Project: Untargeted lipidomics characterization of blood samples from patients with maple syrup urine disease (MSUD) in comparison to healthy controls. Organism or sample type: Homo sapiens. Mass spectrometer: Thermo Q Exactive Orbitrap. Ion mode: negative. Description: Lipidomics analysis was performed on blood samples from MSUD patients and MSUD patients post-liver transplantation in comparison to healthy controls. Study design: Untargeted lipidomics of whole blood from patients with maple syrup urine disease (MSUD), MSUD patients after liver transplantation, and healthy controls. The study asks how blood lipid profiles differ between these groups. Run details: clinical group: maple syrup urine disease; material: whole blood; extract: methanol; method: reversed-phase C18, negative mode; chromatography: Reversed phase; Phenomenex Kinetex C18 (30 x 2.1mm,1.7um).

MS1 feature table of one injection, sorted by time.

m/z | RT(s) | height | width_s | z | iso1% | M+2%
913.4851 | 165 | 5.0e4 | 4 | - | - | -
760.5144 | 165 | 3.4e4 | 5 | - | - | -
467.2865 | 165 | 1.3e5 | 16 | - | - | -
901.5449 | 165 | 1.2e5 | 8 | 1 | 46 | -
742.4444 | 165 | 1.0e5 | 2 | - | - | -
805.4406 | 165 | 6.1e4 | 2 | - | - | -
689.4770 | 165 | 5.1e4 | 5 | - | - | -
756.9083 | 165 | 3.3e4 | 2 | - | - | -
786.5284 | 165 | 2.9e4 | 12 | - | - | -
1099.0437 | 166 | 1.1e5 | 2 | - | - | -
916.5921 | 166 | 1.1e5 | 12 | 1 | 59 | -
524.2765 | 166 | 8.1e4 | 4 | - | - | -
383.3532 | 166 | 6.5e4 | 4 | - | - | -
518.3616 | 166 | 6.2e4 | 3 | - | - | -
564.3443 | 166 | 5.3e4 | 2 | - | - | -
474.3626 | 166 | 5.0e4 | 2 | - | - | -
1196.5774 | 166 | 4.6e4 | 2 | - | - | -
875.5290 | 166 | 1.9e4 | 4 | - | - | -
136.0754 | 166 | 1.8e4 | 5 | - | - | -
411.3844 | 166 | 1.8e5 | 2 | 1 | 30 | -
481.2467 | 166 | 1.5e5 | 5 | 2 | 65 | -
792.4939 | 166 | 1.3e5 | 3 | 1 | 48 | -
1149.6901 | 166 | 1.2e5 | 2 | 1 | 62 | -
469.2457 | 166 | 1.2e5 | 5 | 2 | 52 | -
938.4858 | 166 | 1.1e5 | 3 | 2 | 65 | -
800.5078 | 166 | 6.9e4 | 5 | 1 | 54 | -
477.3586 | 166 | 6.8e4 | 4 | - | - | -
1123.0478 | 166 | 5.7e4 | 3 | 2 | 108 | -
784.5135 | 166 | 5.7e4 | 12 | 1 | 52 | -
898.5814 | 166 | 5.3e4 | 12 | 1 | 64 | -
648.4617 | 166 | 4.8e4 | 2 | - | - | -
963.5013 | 166 | 3.7e4 | 3 | - | - | -
750.4798 | 166 | 3.5e4 | 3 | - | - | -
759.5013 | 166 | 2.6e4 | 10 | - | - | -
508.2815 | 167 | 1.3e5 | 2 | 1 | 28 | -
784.4770 | 167 | 1.1e5 | 3 | 1 | 41 | -
714.4728 | 167 | 8.2e4 | 8 | 1 | 30 | -
187.0967 | 167 | 5.6e4 | 39 | - | - | -
903.5541 | 167 | 2.7e4 | 6 | - | - | -
812.5446 | 167 | 2.2e4 | 7 | - | - | -
749.5454 | 167 | 4.9e4 | 3 | - | - | -
688.4644 | 167 | 2.2e4 | 3 | - | - | -
479.3743 | 167 | 2.0e4 | 2 | - | - | -
575.4685 | 168 | 1.6e5 | 4 | 1 | 43 | -
776.4959 | 168 | 9.1e4 | 3 | - | - | -
734.9132 | 168 | 8.0e4 | 3 | 2 | 89 | -
1137.6902 | 168 | 6.4e4 | 3 | 1 | 73 | -
740.4882 | 168 | 9.1e4 | 10 | 1 | 42 | -
804.5420 | 168 | 8.0e4 | 5 | 1 | 64 | -
715.4942 | 168 | 6.0e4 | 5 | 1 | 54 | -
970.4924 | 168 | 5.6e4 | 3 | 2 | 98 | -
553.3750 | 168 | 3.7e4 | 4 | - | - | -
171.0653 | 169 | 6.8e4 | 3 | - | - | -
1117.0462 | 169 | 5.8e4 | 2 | - | - | -
818.5541 | 169 | 5.0e4 | 9 | 1 | 45 | -
159.0652 | 169 | 4.5e4 | 61 | - | - | -
583.3776 | 169 | 4.1e4 | 2 | - | - | -
323.2954 | 169 | 3.7e4 | 5 | - | - | -
255.2189 | 169 | 3.5e4 | 18 | - | - | -
157.0495 | 169 | 3.1e4 | 25 | - | - | -
804.4812 | 169 | 2.2e4 | 3 | - | - | -
509.2612 | 169 | 2.2e4 | 7 | - | - | -
1167.7006 | 170 | 1.9e5 | 3 | 1 | 66 | 33
824.5451 | 170 | 1.7e5 | 11 | 1 | 56 | -
633.4374 | 170 | 1.5e5 | 3 | 1 | 41 | -
1155.0701 | 170 | 1.4e5 | 4 | 1 | 30 | -
853.5429 | 170 | 1.2e5 | 8 | - | - | -
596.3335 | 170 | 7.1e4 | 3 | - | - | -
880.5713 | 170 | 5.7e4 | 8 | 1 | 49 | -
465.4313 | 170 | 5.4e4 | 4 | - | - | -
1158.0443 | 170 | 5.3e4 | 3 | - | - | -
803.5303 | 170 | 4.7e4 | 4 | - | - | -
481.3022 | 170 | 4.5e4 | 15 | - | - | -
361.3115 | 170 | 3.6e4 | 3 | - | - | -
255.2217 | 170 | 3.6e4 | 12 | - | - | -
766.5034 | 170 | 2.8e4 | 8 | - | - | -
531.4421 | 170 | 2.6e4 | 10 | - | - | -
774.5292 | 170 | 1.8e5 | 5 | 1 | 41 | -
826.5606 | 170 | 1.6e5 | 9 | 1 | 60 | -
457.2465 | 170 | 1.1e5 | 4 | 2 | 51 | -
900.5973 | 170 | 1.1e5 | 9 | 1 | 63 | -
899.6503 | 170 | 9.9e4 | 4 | 1 | 40 | -
787.9261 | 170 | 7.8e4 | 3 | 2 | 92 | -
459.3489 | 170 | 4.5e4 | 3 | - | - | -
713.4771 | 170 | 4.5e4 | 6 | - | - | -
739.4930 | 170 | 4.1e4 | 4 | - | - | -
698.4765 | 170 | 3.3e4 | 5 | - | - | -
255.2465 | 170 | 2.9e4 | 5 | - | - | -
453.3951 | 170 | 2.8e4 | 4 | - | - | -
191.1069 | 170 | 2.2e4 | 9 | - | - | -
138.0183 | 170 | 1.8e4 | 5 | - | - | -
331.1401 | 170 | 1.6e4 | 7 | - | - | -
165.0398 | 171 | 1.9e5 | 4 | - | - | -
577.4839 | 171 | 1.3e5 | 7 | 1 | 45 | -
149.0084 | 171 | 7.6e4 | 5 | - | - | -
620.4533 | 171 | 3.0e4 | 4 | - | - | -
555.4631 | 171 | 2.9e4 | 3 | - | - | -
236.9919 | 171 | 2.5e4 | 14 | - | - | -
728.4875 | 172 | 1.3e5 | 6 | 1 | 43 | -
551.4683 | 172 | 9.2e4 | 5 | 1 | 40 | -
780.4831 | 172 | 7.8e4 | 3 | 1 | 50 | -
586.5315 | 172 | 6.4e4 | 16 | - | - | -
902.6126 | 172 | 6.2e4 | 8 | 1 | 58 | -
882.5861 | 172 | 5.5e4 | 8 | 1 | 51 | -
805.5215 | 172 | 3.4e4 | 8 | - | - | -
225.1128 | 172 | 2.5e4 | 27 | - | - | -
470.2542 | 173 | 1.6e5 | 4 | 2 | 51 | -
752.4872 | 173 | 1.4e5 | 4 | 1 | 38 | -
1185.1170 | 173 | 7.2e4 | 4 | - | - | -
1188.0901 | 173 | 6.0e4 | 4 | - | - | -
239.0958 | 173 | 5.5e4 | 24 | - | - | -
614.3586 | 173 | 5.2e4 | 21 | - | - | -
1171.1011 | 173 | 3.2e4 | 5 | - | - | -
650.4772 | 174 | 1.1e5 | 4 | - | - | -
1178.7252 | 174 | 7.3e4 | 2 | - | - | -
443.2476 | 174 | 5.1e4 | 3 | - | - | -
495.2622 | 174 | 4.3e4 | 6 | - | - | -
486.4527 | 174 | 3.2e4 | 3 | - | - | -
804.5186 | 175 | 8.6e4 | 9 | - | - | -
396.3482 | 175 | 8.1e4 | 3 | - | - | -
809.5521 | 175 | 6.6e4 | 5 | - | - | -
707.5350 | 175 | 6.3e4 | 3 | - | - | -
643.4355 | 175 | 6.0e4 | 3 | - | - | -
929.6965 | 175 | 3.3e4 | 3 | - | - | -
816.5766 | 175 | 3.0e4 | 12 | - | - | -
846.5853 | 175 | 2.6e4 | 6 | - | - | -
315.1451 | 175 | 2.1e4 | 6 | - | - | -
742.5034 | 175 | 1.1e5 | 13 | 1 | 38 | -
907.5345 | 175 | 1.0e5 | 3 | 1 | 49 | -
376.2970 | 175 | 9.5e4 | 17 | - | - | -
546.3929 | 175 | 7.5e4 | 2 | - | - | -
483.7623 | 175 | 5.1e4 | 8 | - | - | -
828.4819 | 175 | 3.3e4 | 5 | - | - | -
818.5907 | 175 | 2.2e4 | 4 | - | - | -
635.4531 | 176 | 2.0e5 | 3 | 1 | 46 | -
559.4733 | 176 | 1.2e5 | 9 | 1 | 37 | -
784.5461 | 176 | 8.4e4 | 15 | - | - | -
499.3797 | 176 | 4.4e4 | 2 | - | - | -
495.3029 | 176 | 4.3e4 | 5 | - | - | -
135.8934 | 176 | 3.0e4 | 3 | - | - | -
187.1331 | 176 | 2.7e4 | 19 | - | - | -
172.1050 | 176 | 2.4e4 | 7 | - | - | -
485.0032 | 176 | 2.2e4 | 6 | - | - | -
185.1109 | 176 | 1.9e4 | 10 | - | - | -
134.8933 | 176 | 2.1e5 | 11 | - | - | -
738.5080 | 176 | 1.9e5 | 6 | 1 | 40 | -
939.5223 | 176 | 1.8e5 | 2 | 1 | 64 | -
616.4712 | 176 | 1.0e5 | 3 | - | - | -
804.4799 | 176 | 1.0e5 | 2 | - | - | -
736.4926 | 176 | 9.4e4 | 3 | - | - | -
915.5218 | 176 | 7.6e4 | 2 | 1 | 67 | -
505.3328 | 176 | 7.5e4 | 6 | 1 | 38 | -
1153.0897 | 176 | 4.5e4 | 4 | - | - | -
299.2590 | 176 | 3.3e4 | 31 | - | - | -
959.4514 | 176 | 3.0e4 | 2 | - | - | -
519.3903 | 177 | 1.8e5 | 14 | - | - | -
693.4498 | 177 | 1.7e5 | 3 | 1 | 45 | -
669.4505 | 177 | 1.6e5 | 4 | 1 | 40 | -
749.5451 | 177 | 1.5e5 | 2 | 1 | 38 | -
957.4444 | 177 | 9.3e4 | 2 | - | - | -
136.8903 | 177 | 7.5e4 | 10 | - | - | -
933.4443 | 177 | 6.4e4 | 2 | - | - | -
757.5508 | 177 | 4.8e4 | 3 | - | - | -
213.1127 | 177 | 2.7e4 | 17 | - | - | -
796.5504 | 177 | 2.5e4 | 3 | - | - | -
343.2127 | 177 | 2.3e4 | 10 | - | - | -
758.5329 | 177 | 1.5e5 | 8 | 1 | 54 | -
763.5130 | 177 | 5.6e4 | 9 | - | - | -
417.3398 | 177 | 5.6e4 | 15 | - | - | -
683.5096 | 177 | 3.5e4 | 5 | - | - | -
1311.1432 | 177 | 3.4e4 | 2 | - | - | -
404.2676 | 177 | 3.3e4 | 4 | - | - | -
509.3332 | 177 | 2.9e4 | 6 | - | - | -
729.6261 | 177 | 2.9e4 | 7 | - | - | -
215.1284 | 177 | 2.7e4 | 7 | - | - | -
287.1138 | 177 | 2.7e4 | 18 | - | - | -
353.2158 | 177 | 2.3e4 | 3 | - | - | -
214.1525 | 177 | 2.1e4 | 4 | - | - | -
745.5507 | 178 | 1.7e5 | 3 | 1 | 54 | -
861.5016 | 178 | 8.2e4 | 2 | - | - | -
1323.6489 | 178 | 6.2e4 | 3 | 2 | 150 | -
771.9310 | 178 | 5.4e4 | 3 | 2 | 100 | -
471.2616 | 178 | 5.1e4 | 5 | - | - | -
534.3542 | 178 | 4.9e4 | 6 | - | - | -
983.4608 | 178 | 4.5e4 | 3 | - | - | -
941.5336 | 178 | 4.0e4 | 3 | - | - | -
153.0909 | 178 | 3.5e4 | 35 | - | - | -
323.1689 | 178 | 2.6e4 | 9 | - | - | -
428.8737 | 178 | 2.4e4 | 8 | - | - | -
775.5616 | 178 | 1.9e5 | 3 | 1 | 48 | -
745.5044 | 178 | 1.7e5 | 3 | 1 | 58 | -
908.4398 | 178 | 8.0e4 | 3 | - | - | -
536.3807 | 178 | 7.8e4 | 17 | 1 | 45 | -
884.6009 | 178 | 7.4e4 | 4 | 1 | 32 | -
619.4345 | 178 | 7.4e4 | 2 | - | - | -
821.5158 | 178 | 6.9e4 | 3 | - | - | -
657.4501 | 178 | 5.2e4 | 3 | - | - | -
475.3807 | 178 | 4.9e4 | 6 | - | - | -
496.2701 | 178 | 4.7e4 | 2 | - | - | -
890.5079 | 178 | 4.3e4 | 3 | - | - | -
